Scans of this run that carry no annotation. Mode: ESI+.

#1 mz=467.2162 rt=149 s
95.0631 ... 66; 103.0546 ... 56; 137.0159 ... 59; 141.1074 ... 66; 154.1279 ... 61; 159.1120 ... 59; 197.0436 ... 63; 210.1034 ... 90; 215.0461 ... 68; 219.1476 ... 59; 225.0861 ... 59; 267.1268 ... 59; 267.1658 ... 63; 283.1492 ... 100; 419.1615 ... 73; 443.1844 ... 66; 459.0418 ... 63; 464.6780 ... 76

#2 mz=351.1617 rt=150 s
102.0920 ... 46; 121.0703 ... 40; 131.1020 ... 40; 150.0672 ... 44; 162.0398 ... 44; 181.0861 ... 40; 182.0748 ... 50; 193.0616 ... 100; 195.1034 ... 44; 209.1074 ... 40; 263.1156 ... 44; 277.0744 ... 50; 302.8615 ... 48; 316.0545 ... 48; 323.1316 ... 46; 340.8240 ... 42; 343.8628 ... 48; 348.2328 ... 56

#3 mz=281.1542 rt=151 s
110.0359 ... 33; 117.0588 ... 37; 118.0721 ... 36; 121.0265 ... 33; 131.0861 ... 40; 149.0244 ... 33; 167.0643 ... 37; 173.0303 ... 36; 181.0781 ... 31; 193.1196 ... 42; 207.1425 ... 33; 212.9780 ... 34; 229.0501 ... 31; 231.1131 ... 34; 252.1313 ... 39; 265.1411 ... 100; 266.1411 ... 54; 272.1812 ... 34

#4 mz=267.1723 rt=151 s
123.0782 ... 42; 139.1515 ... 40; 148.0668 ... 40; 149.1333 ... 42; 191.0720 ... 46; 193.0582 ... 44; 193.9384 ... 50; 204.0918 ... 63; 206.0810 ... 44; 213.0941 ... 42; 226.1165 ... 42; 233.1154 ... 42; 248.1364 ... 50; 251.1283 ... 81; 252.1300 ... 67; 254.1591 ... 44; 265.1109 ... 100; 265.1406 ... 98

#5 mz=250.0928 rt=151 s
98.9764 ... 81; 105.0300 ... 51; 109.0765 ... 47; 140.9847 ... 47; 155.1021 ... 57; 173.1323 ... 100; 184.0551 ... 81; 185.0587 ... 49; 187.0266 ... 51; 193.0607 ... 57; 208.0126 ... 49; 213.1415 ... 60; 215.1270 ... 58; 217.0940 ... 53; 217.1443 ... 58; 223.0585 ... 49; 232.0753 ... 51; 234.1092 ... 75

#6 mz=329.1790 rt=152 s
102.0892 ... 20; 105.0335 ... 25; 107.0490 ... 64; 145.0642 ... 21; 149.0590 ... 100; 149.0951 ... 33; 173.0621 ... 17; 185.0968 ... 34; 201.1282 ... 14; 203.0633 ... 13; 215.0703 ... 18; 215.1059 ... 28; 233.0801 ... 26; 233.1162 ... 14; 234.0815 ... 14; 258.1146 ... 13; 275.1285 ... 13; 283.1643 ... 11

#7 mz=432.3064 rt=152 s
131.0665 ... 3; 133.0856 ... 26; 175.0948 ... 4; 177.1107 ... 20; 178.1178 ... 5; 187.0692 ... 4; 221.1357 ... 17; 265.1624 ... 6; 272.1252 ... 3; 283.1755 ... 3; 303.0869 ... 3; 309.1865 ... 6; 327.2046 ... 3; 371.2279 ... 9; 397.2437 ... 3; 411.2206 ... 3; 415.2537 ... 100; 416.2554 ... 28

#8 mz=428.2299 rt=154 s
104.1084 ... 91; 118.0872 ... 48; 120.0780 ... 42; 125.0003 ... 67; 132.0965 ... 38; 133.9932 ... 39; 179.0770 ... 38; 183.0285 ... 38; 184.0763 ... 100; 213.1580 ... 41; 225.1096 ... 39; 226.1066 ... 56; 247.1427 ... 77; 256.1092 ... 41; 316.1323 ... 38; 339.8409 ... 38; 389.0725 ... 42; 393.2094 ... 39

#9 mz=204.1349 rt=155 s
102.0584 ... 3; 105.0688 ... 2; 113.0959 ... 3; 117.0696 ... 2; 118.9401 ... 3; 132.1018 ... 8; 133.1017 ... 3; 139.1044 ... 3; 143.1071 ... 13; 144.1084 ... 4; 145.1203 ... 2; 158.1184 ... 100; 158.9666 ... 3; 159.1212 ... 13; 163.1300 ... 3; 169.1293 ... 3; 202.1422 ... 2; 202.1817 ... 7

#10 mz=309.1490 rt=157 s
105.0382 ... 30; 115.0560 ... 34; 121.0659 ... 31; 122.0370 ... 30; 128.9616 ... 31; 132.0531 ... 32; 139.0460 ... 40; 146.9246 ... 31; 160.0062 ... 31; 163.0843 ... 32; 193.1196 ... 31; 207.1396 ... 32; 234.0855 ... 100; 249.0593 ... 48; 263.1769 ... 32; 272.1124 ... 35; 279.1151 ... 42; 293.1356 ... 55

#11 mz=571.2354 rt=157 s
137.0812 ... 8; 153.0559 ... 14; 167.0712 ... 10; 181.0502 ... 100; 182.0530 ... 14; 211.1019 ... 10; 253.1042 ... 9; 255.1555 ... 9; 295.1141 ... 10; 301.1075 ... 9; 319.1178 ... 20; 325.0877 ... 15; 337.1024 ... 17; 337.1298 ... 12; 343.1031 ... 27; 345.1086 ... 8; 365.1500 ... 10; 394.1839 ... 15

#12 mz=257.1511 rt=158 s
111.0837 ... 61; 123.0230 ... 73; 125.0982 ... 57; 127.1077 ... 68; 131.9662 ... 57; 135.1164 ... 68; 163.0715 ... 89; 167.1029 ... 64; 173.0904 ... 68; 182.0587 ... 64; 201.1180 ... 93; 207.0995 ... 57; 219.0917 ... 59; 219.2146 ... 95; 221.1656 ... 100; 223.0206 ... 64; 245.1086 ... 57; 255.1179 ... 70

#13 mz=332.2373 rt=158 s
105.0338 ... 39; 125.1093 ... 7; 136.0726 ... 8; 143.1079 ... 7; 149.0592 ... 100; 150.0623 ... 11; 173.1289 ... 15; 200.0780 ... 7; 201.1226 ... 23; 205.8452 ... 8; 208.9981 ... 7; 219.1340 ... 22; 220.1378 ... 13; 221.1390 ... 7; 233.1062 ... 7; 249.1251 ... 12; 287.1430 ... 8; 330.1931 ... 8

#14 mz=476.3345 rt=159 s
133.0854 ... 17; 175.0948 ... 7; 175.1211 ... 4; 177.1137 ... 17; 265.1595 ... 6; 267.1544 ... 4; 268.1598 ... 4; 279.1358 ... 5; 281.1301 ... 4; 309.1805 ... 7; 327.2016 ... 5; 353.2136 ... 5; 415.2535 ... 8; 420.7263 ... 4; 441.2659 ... 5; 459.2806 ... 100; 460.2841 ... 24; 461.2848 ... 7

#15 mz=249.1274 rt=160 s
115.0543 ... 35; 128.0620 ... 37; 129.0699 ... 34; 141.0700 ... 29; 143.0509 ... 33; 144.0584 ... 32; 157.0618 ... 23; 159.0780 ... 57; 171.0805 ... 22; 173.0600 ... 27; 187.0738 ... 100; 189.0892 ... 50; 199.0713 ... 24; 204.0778 ... 24; 216.0745 ... 22; 219.1008 ... 23; 221.1190 ... 31; 231.1018 ... 49

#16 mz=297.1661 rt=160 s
105.0335 ... 10; 107.0488 ... 27; 115.0572 ... 21; 117.0680 ... 11; 127.0540 ... 13; 131.0457 ... 11; 133.0650 ... 16; 165.0689 ... 17; 199.0723 ... 16; 211.0753 ... 66; 212.0797 ... 12; 225.0923 ... 17; 237.0921 ... 24; 241.0854 ... 25; 257.2437 ... 10; 279.1378 ... 100; 295.1134 ... 12; 295.1518 ... 18

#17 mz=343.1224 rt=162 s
105.0338 ... 33; 106.0354 ... 7; 117.0286 ... 6; 128.0285 ... 5; 141.0256 ... 7; 143.0318 ... 5; 163.0750 ... 55; 164.0768 ... 20; 181.0503 ... 16; 185.1630 ... 21; 213.1588 ... 16; 231.1674 ... 11; 236.0790 ... 100; 238.0802 ... 8; 301.0626 ... 9; 325.0944 ... 5; 325.1684 ... 5; 341.1951 ... 5

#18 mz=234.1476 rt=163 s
101.0580 ... 3; 111.0443 ... 10; 113.0591 ... 2; 117.0614 ... 2; 155.0706 ... 10; 156.0734 ... 2; 173.0803 ... 35; 174.0837 ... 3; 199.0952 ... 5; 214.0679 ... 2; 214.0913 ... 2; 217.1071 ... 100; 218.1096 ... 13; 219.1044 ... 3

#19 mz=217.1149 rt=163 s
101.0599 ... 3; 111.0443 ... 37; 111.0792 ... 4; 113.0576 ... 4; 115.0558 ... 4; 127.0773 ... 4; 129.0531 ... 9; 131.0482 ... 7; 137.0580 ... 3; 155.0704 ... 65; 156.0748 ... 8; 159.0803 ... 5; 173.0807 ... 100; 174.0867 ... 6; 189.0901 ... 6; 199.0970 ... 17; 200.1033 ... 6; 201.0893 ... 3

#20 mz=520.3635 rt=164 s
133.0865 ... 5; 177.1113 ... 10; 219.0993 ... 5; 220.1037 ... 5; 221.1355 ... 5; 222.1432 ... 9; 239.0821 ... 6; 239.1528 ... 6; 265.1652 ... 13; 279.1721 ... 5; 283.1787 ... 5; 309.1894 ... 10; 353.2201 ... 6; 459.2706 ... 7; 485.3013 ... 8; 503.3046 ... 100; 504.3104 ... 36; 505.3091 ... 7

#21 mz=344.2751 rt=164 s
80.9862 ... 6; 105.0321 ... 36; 132.1013 ... 15; 143.1067 ... 6; 163.0752 ... 100; 164.0780 ... 14; 181.0483 ... 23; 182.0480 ... 6; 183.1098 ... 10; 183.1550 ... 7; 185.1636 ... 35; 199.1850 ... 8; 213.1587 ... 18; 245.1819 ... 13; 283.0815 ... 6; 301.0717 ... 6; 309.1766 ... 13; 312.0832 ... 7

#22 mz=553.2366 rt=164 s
181.0493 ... 13; 205.1185 ... 6; 281.1470 ... 6; 294.1245 ... 6; 300.1099 ... 6; 309.1639 ... 6; 329.0740 ... 6; 337.1049 ... 100; 337.1513 ... 9; 338.1064 ... 20; 364.1297 ... 6; 373.2544 ... 6; 377.1791 ... 6; 399.1259 ... 6; 465.9091 ... 6; 478.5648 ... 8; 489.5009 ... 8; 549.9542 ... 7

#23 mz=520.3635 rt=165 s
131.0687 ... 5; 133.0860 ... 22; 177.1099 ... 23; 178.1135 ... 5; 221.1394 ... 15; 244.0908 ... 10; 265.1629 ... 11; 268.0830 ... 7; 277.1003 ... 6; 281.1331 ... 11; 309.1915 ... 7; 325.1470 ... 5; 397.2437 ... 6; 401.7041 ... 5; 503.3050 ... 100; 504.2466 ... 5; 504.3106 ... 27; 507.5038 ... 6

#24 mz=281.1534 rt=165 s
109.0495 ... 48; 111.0812 ... 38; 123.0431 ... 41; 123.1201 ... 47; 139.0342 ... 45; 153.0043 ... 47; 165.0920 ... 64; 181.0834 ... 69; 195.1197 ... 41; 209.1217 ... 52; 218.1039 ... 40; 239.0888 ... 62; 241.0737 ... 43; 243.2320 ... 41; 247.0987 ... 41; 251.1232 ... 60; 265.1375 ... 93; 279.1202 ... 100

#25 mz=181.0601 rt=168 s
95.0121 ... 26; 96.0154 ... 15; 101.9434 ... 17; 105.0687 ... 16; 110.0329 ... 23; 119.0528 ... 18; 121.1024 ... 32; 123.0057 ... 23; 125.0619 ... 20; 125.0937 ... 17; 137.0242 ... 22; 138.0309 ... 23; 141.9566 ... 16; 146.0870 ... 17; 153.0556 ... 100; 154.0554 ... 19; 159.9692 ... 19; 171.0677 ... 36

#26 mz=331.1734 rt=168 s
105.0348 ... 20; 137.0606 ... 15; 149.0586 ... 100; 150.0614 ... 16; 151.0766 ... 30; 163.0757 ... 15; 169.0620 ... 10; 181.0543 ... 9; 189.0924 ... 17; 193.0603 ... 7; 207.1097 ... 10; 210.0711 ... 8; 227.1053 ... 12; 255.0998 ... 18; 285.1080 ... 10; 287.1269 ... 31; 288.1331 ... 15; 313.1428 ... 9

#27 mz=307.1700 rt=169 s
109.0681 ... 45; 128.0599 ... 79; 167.0666 ... 77; 177.1238 ... 43; 181.0516 ... 100; 183.0768 ... 43; 184.1006 ... 46; 192.1509 ... 39; 217.1213 ... 45; 220.0905 ... 50; 246.0807 ... 41; 251.1975 ... 41; 253.1393 ... 41; 271.1586 ... 41; 273.1644 ... 41; 278.0614 ... 46; 289.1413 ... 45; 305.1310 ... 39

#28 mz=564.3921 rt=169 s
120.0838 ... 8; 133.0844 ... 17; 136.0737 ... 7; 177.1119 ... 21; 184.0790 ... 5; 265.1620 ... 6; 293.1307 ... 5; 307.1534 ... 8; 309.1907 ... 10; 337.1035 ... 5; 353.2177 ... 5; 441.2712 ... 5; 456.2724 ... 5; 503.2980 ... 5; 547.3333 ... 100; 548.3384 ... 27; 549.3356 ... 6; 558.2709 ... 5

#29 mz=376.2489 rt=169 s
104.0538 ... 7; 111.0833 ... 8; 147.0459 ... 9; 169.1343 ... 32; 181.0543 ... 13; 183.0849 ... 9; 195.1169 ... 7; 207.0671 ... 13; 217.1368 ... 100; 218.1409 ... 19; 245.1312 ... 57; 246.1348 ... 13; 255.0663 ... 9; 263.1397 ... 44; 265.1480 ... 9; 305.1806 ... 7; 324.1955 ... 9; 334.1356 ... 13

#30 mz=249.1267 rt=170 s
115.0561 ... 100; 116.0584 ... 42; 125.0602 ... 46; 128.0650 ... 60; 145.0659 ... 47; 159.0781 ... 58; 161.0942 ... 44; 163.0358 ... 36; 173.0934 ... 81; 174.0662 ... 47; 187.0727 ... 82; 191.1035 ... 53; 194.0600 ... 39; 206.0833 ... 50; 219.0999 ... 49; 231.0988 ... 71; 233.0799 ... 45; 247.0920 ... 72

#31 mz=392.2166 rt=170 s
109.0660 ... 8; 123.0413 ... 8; 139.0609 ... 8; 144.9595 ... 8; 160.0646 ... 34; 167.0667 ... 9; 169.0903 ... 9; 172.0627 ... 30; 174.0754 ... 9; 182.1873 ... 8; 188.0544 ... 8; 189.0623 ... 26; 225.0553 ... 8; 244.0790 ... 8; 260.1509 ... 100; 261.1563 ... 29; 306.1086 ... 9; 343.1587 ... 14

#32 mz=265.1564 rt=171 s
97.1019 ... 15; 116.0595 ... 14; 123.0803 ... 15; 125.0964 ... 48; 141.0714 ... 36; 143.1078 ... 15; 144.0560 ... 19; 147.0811 ... 19; 153.0927 ... 36; 161.0547 ... 20; 171.1015 ... 64; 172.1113 ... 15; 189.1111 ... 30; 219.1356 ... 15; 227.1287 ... 56; 245.1397 ... 100; 246.1400 ... 34; 249.1120 ... 86

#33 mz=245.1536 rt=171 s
97.1006 ... 21; 125.0968 ... 74; 126.0972 ... 8; 135.0787 ... 8; 139.8183 ... 7; 151.0738 ... 13; 153.0906 ... 15; 171.1013 ... 100; 172.1021 ... 10; 183.1026 ... 15; 189.1122 ... 67; 194.0849 ... 8; 207.1353 ... 20; 209.1158 ... 13; 209.1571 ... 8; 211.1347 ... 15; 227.1296 ... 10; 228.1274 ... 10

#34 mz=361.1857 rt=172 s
91.0563 ... 7; 103.0566 ... 6; 105.0334 ... 40; 107.0472 ... 7; 134.0414 ... 7; 151.0776 ... 11; 163.0747 ... 100; 164.0796 ... 24; 165.0722 ... 6; 189.0892 ... 18; 193.0835 ... 7; 199.1804 ... 11; 200.1847 ... 10; 236.0876 ... 7; 245.1333 ... 6; 291.1968 ... 9; 305.1736 ... 6; 307.1986 ... 7

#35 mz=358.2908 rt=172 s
105.0329 ... 42; 122.0413 ... 6; 123.0428 ... 6; 135.0446 ... 8; 163.0752 ... 100; 164.0778 ... 15; 178.0883 ... 6; 199.1810 ... 10; 227.1733 ... 8; 228.1149 ... 7; 234.0724 ... 7; 245.2111 ... 6; 259.0927 ... 7; 284.1586 ... 6; 285.1089 ... 10; 305.1497 ... 6; 321.2112 ... 6; 356.2801 ... 8

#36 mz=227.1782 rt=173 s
105.0708 ... 22; 109.1001 ... 88; 123.0817 ... 17; 125.0936 ... 16; 127.0745 ... 28; 127.1109 ... 24; 133.0999 ... 14; 137.0955 ... 21; 149.1337 ... 22; 151.0797 ... 15; 151.1115 ... 90; 155.1040 ... 15; 165.1262 ... 13; 167.1433 ... 10; 169.1207 ... 34; 173.1335 ... 15; 191.1401 ... 40; 209.1536 ... 100

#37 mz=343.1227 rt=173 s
99.0413 ... 9; 102.0953 ... 10; 105.0334 ... 49; 123.0151 ... 8; 125.0203 ... 6; 138.0303 ... 7; 146.1015 ... 6; 162.9650 ... 6; 163.0752 ... 100; 164.0775 ... 16; 173.1402 ... 6; 181.0502 ... 50; 182.0547 ... 19; 183.1012 ... 7; 219.1242 ... 7; 259.0803 ... 7; 323.1960 ... 7; 325.0938 ... 12

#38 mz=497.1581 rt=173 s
110.0349 ... 5; 125.0570 ... 6; 138.0321 ... 10; 140.0453 ... 9; 153.0547 ... 14; 181.0503 ... 100; 182.0516 ... 16; 199.0611 ... 17; 200.0626 ... 5; 267.1574 ... 8; 297.1478 ... 6; 325.0910 ... 18; 326.0988 ... 6; 337.1019 ... 16; 343.1029 ... 18; 344.1077 ... 5; 440.0508 ... 4; 495.1790 ... 6

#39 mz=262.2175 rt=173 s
116.9642 ... 4; 127.1103 ... 21; 143.1066 ... 6; 145.0207 ... 6; 148.9925 ... 4; 150.0502 ... 4; 151.1115 ... 6; 154.0765 ... 9; 182.1064 ... 100; 183.1019 ... 9; 191.1454 ... 15; 201.0818 ... 6; 209.1530 ... 26; 210.1571 ... 5; 219.0964 ... 5; 227.1639 ... 43; 228.1667 ... 14; 235.0608 ... 7

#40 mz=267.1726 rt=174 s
97.0666 ... 22; 161.1476 ... 24; 169.0957 ... 23; 173.1046 ... 22; 175.1159 ... 24; 179.0903 ... 21; 182.1044 ... 26; 183.1012 ... 41; 184.1016 ... 100; 185.1003 ... 23; 203.0932 ... 26; 209.1247 ... 23; 211.1135 ... 24; 247.0797 ... 33; 248.1689 ... 22; 249.1139 ... 70; 249.1566 ... 36; 265.1433 ... 33

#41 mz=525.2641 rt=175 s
122.0342 ... 17; 135.0807 ... 12; 137.0603 ... 70; 138.0637 ... 14; 151.0734 ... 14; 163.0755 ... 27; 164.0799 ... 10; 181.0507 ... 17; 203.1075 ... 19; 267.1595 ... 12; 283.1152 ... 13; 295.1323 ... 26; 296.1372 ... 16; 327.1575 ... 100; 328.1613 ... 11; 343.1076 ... 12; 345.1718 ... 19; 365.1368 ... 37

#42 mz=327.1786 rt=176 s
107.0697 ... 18; 108.0696 ... 3; 109.0661 ... 3; 115.0518 ... 7; 133.0680 ... 6; 137.0596 ... 15; 145.0603 ... 4; 145.1234 ... 5; 151.0723 ... 4; 163.0741 ... 12; 163.1330 ... 100; 164.0761 ... 4; 164.1363 ... 15; 207.1139 ... 3; 296.1467 ... 4; 301.1357 ... 5; 325.1531 ... 5; 325.1984 ... 9

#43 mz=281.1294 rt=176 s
125.0947 ... 19; 171.1001 ... 36; 172.1065 ... 11; 175.1133 ... 8; 176.9864 ... 6; 182.1151 ... 6; 189.1129 ... 28; 193.0989 ... 8; 219.0182 ... 6; 219.0750 ... 20; 227.1275 ... 76; 228.1274 ... 22; 237.0862 ... 16; 245.0701 ... 7; 245.1381 ... 100; 246.1431 ... 13; 265.1428 ... 9; 281.1306 ... 11

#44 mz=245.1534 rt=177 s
97.1012 ... 14; 107.0855 ... 14; 109.1012 ... 3; 117.0708 ... 4; 125.0956 ... 100; 126.0971 ... 11; 135.0816 ... 6; 137.0952 ... 4; 143.1058 ... 11; 153.0905 ... 14; 171.1017 ... 86; 172.1044 ... 12; 173.1113 ... 4; 189.1123 ... 51; 190.1152 ... 7; 219.0895 ... 4; 227.1273 ... 59; 228.1334 ... 7

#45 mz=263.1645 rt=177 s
97.1012 ... 6; 125.0965 ... 40; 126.0982 ... 4; 143.1063 ... 5; 153.0927 ... 5; 171.1014 ... 83; 172.1046 ... 12; 182.1062 ... 14; 189.1135 ... 40; 209.1519 ... 12; 210.1601 ... 5; 227.1281 ... 100; 227.1615 ... 8; 228.1311 ... 14; 235.0631 ... 6; 245.1378 ... 95; 246.1409 ... 6; 247.1442 ... 7

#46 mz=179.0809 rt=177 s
94.0404 ... 7; 101.0955 ... 11; 107.0702 ... 61; 114.0367 ... 8; 118.0449 ... 8; 119.0488 ... 29; 133.0673 ... 11; 137.0639 ... 7; 140.0796 ... 7; 146.0363 ... 7; 146.8716 ... 8; 147.0444 ... 67; 148.0514 ... 11; 151.0773 ... 11; 161.0600 ... 36; 163.1321 ... 100; 164.1416 ... 16; 164.9841 ... 10

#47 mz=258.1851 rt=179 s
101.0600 ... 51; 103.0768 ... 55; 105.0316 ... 67; 119.0550 ... 45; 125.9670 ... 53; 149.0956 ... 84; 151.1115 ... 45; 154.1234 ... 47; 166.0635 ... 69; 175.0947 ... 45; 179.1115 ... 47; 185.0861 ... 53; 191.0335 ... 45; 193.1527 ... 51; 194.1128 ... 51; 197.1180 ... 100; 221.1591 ... 49; 224.1414 ... 47

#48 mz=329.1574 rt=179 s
128.0638 ... 21; 149.0599 ... 32; 165.0718 ... 20; 166.0726 ... 16; 195.0800 ... 16; 202.0778 ... 27; 205.0664 ... 19; 209.1187 ... 20; 211.0743 ... 37; 225.0921 ... 21; 237.0899 ... 40; 275.1040 ... 33; 281.1157 ... 16; 291.1023 ... 45; 292.1061 ... 24; 293.1168 ... 26; 311.1282 ... 100; 327.1362 ... 16

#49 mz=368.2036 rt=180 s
105.0361 ... 9; 105.0687 ... 11; 112.0831 ... 11; 136.0475 ... 16; 148.0521 ... 20; 149.0578 ... 11; 152.0049 ... 9; 163.0684 ... 9; 175.0737 ... 9; 177.0948 ... 10; 180.0867 ... 10; 191.1446 ... 15; 210.0889 ... 9; 216.0971 ... 10; 218.1260 ... 28; 236.1394 ... 100; 351.2130 ... 10; 366.1431 ... 43

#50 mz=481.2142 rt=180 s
122.0346 ... 19; 137.0591 ... 100; 138.0616 ... 15; 194.0739 ... 14; 221.0628 ... 12; 222.0621 ... 10; 239.0636 ... 10; 252.0788 ... 20; 265.0822 ... 15; 269.1096 ... 10; 285.1122 ... 49; 297.1090 ... 44; 298.1149 ... 14; 315.1232 ... 23; 327.1224 ... 10; 421.1644 ... 38; 433.1685 ... 12; 451.1768 ... 13

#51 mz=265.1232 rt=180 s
115.0539 ... 25; 117.0702 ... 6; 128.0617 ... 9; 145.0649 ... 16; 147.0453 ... 7; 173.0595 ... 78; 174.0631 ... 12; 175.0391 ... 8; 182.1048 ... 6; 190.0634 ... 33; 191.0660 ... 6; 203.0693 ... 25; 205.0861 ... 100; 206.0894 ... 18; 209.1173 ... 12; 217.0856 ... 35; 235.0952 ... 8; 249.1486 ... 8

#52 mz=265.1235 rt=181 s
115.0529 ... 19; 123.0781 ... 9; 128.0623 ... 15; 130.0435 ... 7; 145.0656 ... 11; 156.0597 ... 10; 173.0592 ... 85; 174.0605 ... 16; 189.1317 ... 8; 190.0618 ... 27; 203.0695 ... 24; 205.0860 ... 100; 206.0932 ... 15; 209.1176 ... 24; 217.0856 ... 28; 223.0919 ... 10; 231.1425 ... 8; 249.1491 ... 8

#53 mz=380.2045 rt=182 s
98.1047 ... 8; 108.0952 ... 7; 125.0950 ... 17; 143.1054 ... 10; 149.0588 ... 8; 171.1010 ... 100; 172.1052 ... 52; 173.1081 ... 12; 185.1154 ... 8; 189.1110 ... 56; 190.1158 ... 35; 191.1186 ... 9; 211.0929 ... 9; 248.1394 ... 32; 249.1462 ... 8; 254.3206 ... 7; 297.1630 ... 7; 378.1563 ... 8

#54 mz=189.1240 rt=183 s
97.1020 ... 21; 98.1049 ... 3; 105.0671 ... 2; 107.0858 ... 8; 111.0805 ... 2; 125.0963 ... 100; 126.0988 ... 8; 135.0789 ... 7; 143.1057 ... 5; 153.0897 ... 8; 171.1019 ... 70; 172.1044 ... 5

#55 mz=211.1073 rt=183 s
97.0998 ... 36; 105.0687 ... 41; 111.0456 ... 41; 129.0677 ... 37; 133.0977 ... 100; 138.1003 ... 36; 143.0532 ... 37; 148.9002 ... 37; 149.0620 ... 91; 150.0574 ... 46; 151.1084 ... 48; 153.0178 ... 36; 165.0912 ... 41; 167.0670 ... 66; 167.1050 ... 36; 178.0751 ... 39; 193.1180 ... 37; 209.0743 ... 43

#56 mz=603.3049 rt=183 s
171.0340 ... 4; 191.0374 ... 3; 209.0493 ... 22; 227.0587 ... 38; 228.0623 ... 5; 245.0701 ... 30; 246.0716 ... 3; 263.0806 ... 14; 415.1648 ... 100; 416.1661 ... 15; 417.1667 ... 4; 433.1745 ... 2

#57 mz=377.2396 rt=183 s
97.1010 ... 5; 107.0851 ... 3; 125.0960 ... 9; 171.1019 ... 100; 172.1037 ... 10; 189.1120 ... 65; 190.1154 ... 4

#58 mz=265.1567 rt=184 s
99.0492 ... 18; 115.0538 ... 59; 128.0622 ... 22; 145.0667 ... 49; 145.1076 ... 19; 173.0588 ... 86; 174.0619 ... 19; 179.0849 ... 19; 182.1069 ... 20; 187.0422 ... 19; 190.0623 ... 25; 205.0869 ... 63; 207.1350 ... 26; 209.1165 ... 78; 217.0882 ... 36; 235.0623 ... 20; 249.1487 ... 100; 263.1251 ... 22

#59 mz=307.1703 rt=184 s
109.0687 ... 64; 121.0637 ... 72; 124.0861 ... 67; 138.0665 ... 62; 143.0627 ... 59; 146.1039 ... 59; 147.0957 ... 77; 149.0941 ... 59; 207.0652 ... 59; 213.0999 ... 62; 229.0620 ... 64; 239.0728 ... 85; 249.1533 ... 67; 252.1659 ... 62; 271.1619 ... 72; 280.1542 ... 67; 289.1174 ... 62; 305.1364 ... 100

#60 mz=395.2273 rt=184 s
96.9744 ... 33; 107.0911 ... 41; 108.0799 ... 30; 109.0661 ... 33; 115.0538 ... 33; 125.0871 ... 32; 185.1183 ... 51; 211.0902 ... 32; 217.1535 ... 36; 233.0835 ... 45; 245.1490 ... 30; 247.0799 ... 49; 273.8567 ... 30; 280.9635 ... 34; 313.1237 ... 32; 376.1332 ... 32; 378.7136 ... 32; 393.1954 ... 100

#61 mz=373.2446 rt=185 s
95.0843 ... 2; 103.0505 ... 2; 107.0853 ... 2; 109.1012 ... 10; 119.0862 ... 5; 121.1003 ... 3; 123.0825 ... 3; 133.0987 ... 3; 135.1172 ... 15; 136.1213 ... 2; 137.0991 ... 5; 175.1478 ... 14; 179.0701 ... 3; 193.1581 ... 38; 194.1614 ... 5; 209.1539 ... 4; 211.1694 ... 100; 212.1722 ... 20

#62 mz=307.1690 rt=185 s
100.0471 ... 42; 105.0360 ... 51; 118.0374 ... 42; 128.0419 ... 42; 153.1297 ... 55; 165.9661 ... 45; 170.0406 ... 44; 170.0976 ... 49; 175.0473 ... 45; 195.1474 ... 49; 209.0756 ... 56; 218.0627 ... 51; 223.1301 ... 44; 245.1054 ... 45; 252.1627 ... 42; 260.0816 ... 45; 269.1682 ... 44; 305.1331 ... 100

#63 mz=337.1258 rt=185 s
99.0789 ... 37; 111.0796 ... 40; 118.0914 ... 39; 120.0899 ... 37; 132.1078 ... 40; 135.1117 ... 42; 167.0678 ... 44; 175.1473 ... 39; 205.1155 ... 42; 252.1234 ... 47; 268.1058 ... 45; 272.2171 ... 39; 282.1551 ... 39; 294.0813 ... 39; 297.1684 ... 40; 300.1372 ... 42; 321.3111 ... 40; 335.1786 ... 100

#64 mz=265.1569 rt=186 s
105.0340 ... 14; 107.0496 ... 25; 123.0818 ... 14; 125.0583 ... 20; 131.0905 ... 14; 133.0671 ... 17; 135.0806 ... 17; 141.0904 ... 17; 155.0631 ... 18; 173.1138 ... 16; 189.1271 ... 25; 205.0855 ... 16; 207.1381 ... 24; 209.1168 ... 100; 229.1414 ... 16; 231.1371 ... 18; 249.1461 ... 87; 263.1228 ... 50

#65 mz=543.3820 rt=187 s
157.1333 ... 18; 181.0505 ... 45; 185.1278 ... 55; 212.0908 ... 24; 228.1339 ... 57; 246.1432 ... 100; 298.2115 ... 71; 337.1066 ... 16; 342.2039 ... 21; 359.2278 ... 82; 412.2545 ... 41; 413.2447 ... 43; 414.2323 ... 16; 498.3358 ... 27; 498.4874 ... 28; 507.5067 ... 30; 526.3206 ... 40; 541.3239 ... 17

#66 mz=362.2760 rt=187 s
105.0336 ... 42; 133.1018 ... 16; 149.1292 ... 15; 163.0755 ... 96; 164.0791 ... 22; 196.0539 ... 12; 214.1463 ... 16; 215.1780 ... 22; 233.1846 ... 20; 251.2017 ... 60; 269.2104 ... 20; 280.2273 ... 22; 308.2209 ... 34; 309.2218 ... 13; 326.2325 ... 100; 327.2313 ... 13; 328.2374 ... 14; 360.2545 ... 13

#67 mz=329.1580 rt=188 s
149.0594 ... 60; 151.0790 ... 11; 153.0940 ... 9; 165.0686 ... 8; 181.0672 ... 10; 182.0704 ... 9; 208.0877 ... 11; 211.0757 ... 100; 212.0792 ... 15; 225.0964 ... 15; 251.1021 ... 22; 253.0855 ... 40; 269.1125 ... 9; 270.1254 ... 9; 275.1130 ... 15; 277.1777 ... 9; 293.1177 ... 9; 311.1273 ... 36

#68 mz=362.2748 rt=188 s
103.0540 ... 8; 105.0337 ... 24; 163.0752 ... 100; 164.0766 ... 11; 186.1186 ... 8; 211.0842 ... 9; 215.1795 ... 14; 233.1975 ... 11; 251.1960 ... 17; 252.2036 ... 12; 263.0927 ... 9; 281.2266 ... 11; 299.1385 ... 8; 307.1890 ... 13; 308.2160 ... 33; 317.1083 ... 10; 326.2287 ... 14; 329.1004 ... 14

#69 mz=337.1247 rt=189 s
120.0789 ... 18; 125.0647 ... 24; 129.1015 ... 16; 137.0926 ... 16; 167.1053 ... 16; 177.0893 ... 17; 192.1075 ... 29; 193.1194 ... 17; 209.1177 ... 20; 213.1316 ... 20; 227.1294 ... 26; 231.0825 ... 17; 265.0951 ... 19; 283.1560 ... 35; 286.1059 ... 17; 299.1951 ... 18; 301.1724 ... 25; 335.1827 ... 100

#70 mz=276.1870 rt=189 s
95.0607 ... 11; 107.0509 ... 5; 138.1282 ... 5; 149.0214 ... 3; 150.1294 ... 6; 162.1016 ... 6; 165.1243 ... 5; 167.1052 ... 2; 182.1101 ... 2; 183.1356 ... 3; 215.1486 ... 3; 223.1391 ... 3; 230.1631 ... 2; 231.1732 ... 2; 232.1814 ... 100; 233.1826 ... 19; 258.0859 ... 7; 267.0858 ... 5

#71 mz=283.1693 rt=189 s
111.0455 ... 40; 141.0883 ... 36; 151.0795 ... 44; 152.0637 ... 37; 152.0930 ... 38; 159.1143 ... 36; 162.0623 ... 42; 163.1145 ... 37; 170.0975 ... 42; 181.0645 ... 48; 225.0986 ... 34; 247.1734 ... 36; 253.0834 ... 100; 255.0852 ... 36; 263.1313 ... 58; 268.2619 ... 34; 272.0857 ... 34; 281.1423 ... 59

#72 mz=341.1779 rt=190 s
105.0332 ... 51; 106.0389 ... 11; 151.1186 ... 8; 163.0750 ... 100; 164.0783 ... 11; 175.0788 ... 8; 177.1161 ... 8; 181.0497 ... 28; 185.1135 ... 11; 229.1671 ... 9; 244.1132 ... 8; 258.0805 ... 13; 267.0850 ... 8; 281.1966 ... 9; 290.0916 ... 8; 311.1503 ... 9; 339.1130 ... 20; 339.1773 ... 24

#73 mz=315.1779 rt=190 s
105.0343 ... 25; 105.0695 ... 13; 107.0493 ... 100; 108.0519 ... 8; 133.0656 ... 64; 134.0689 ... 7; 149.0592 ... 78; 150.0595 ... 10; 177.0879 ... 9; 185.0963 ... 7; 189.0675 ... 6; 191.1055 ... 18; 195.1307 ... 6; 217.1006 ... 6; 237.0964 ... 15; 261.1194 ... 6; 263.0831 ... 6; 295.1329 ... 8

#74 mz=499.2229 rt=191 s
137.0577 ... 57; 142.0868 ... 38; 181.0468 ... 48; 200.0666 ... 38; 238.1205 ... 41; 243.0674 ... 38; 257.0676 ... 38; 267.0876 ... 44; 270.1509 ... 43; 297.1306 ... 40; 335.1856 ... 56; 337.1064 ... 100; 338.1055 ... 57; 383.0906 ... 40; 395.1156 ... 59; 415.6594 ... 38; 457.1519 ... 40; 497.1817 ... 51

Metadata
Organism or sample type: Homo sapiens
Acquired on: maXis
Study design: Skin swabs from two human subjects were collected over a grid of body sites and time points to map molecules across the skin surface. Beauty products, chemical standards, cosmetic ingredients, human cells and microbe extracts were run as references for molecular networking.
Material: skin swab
Project: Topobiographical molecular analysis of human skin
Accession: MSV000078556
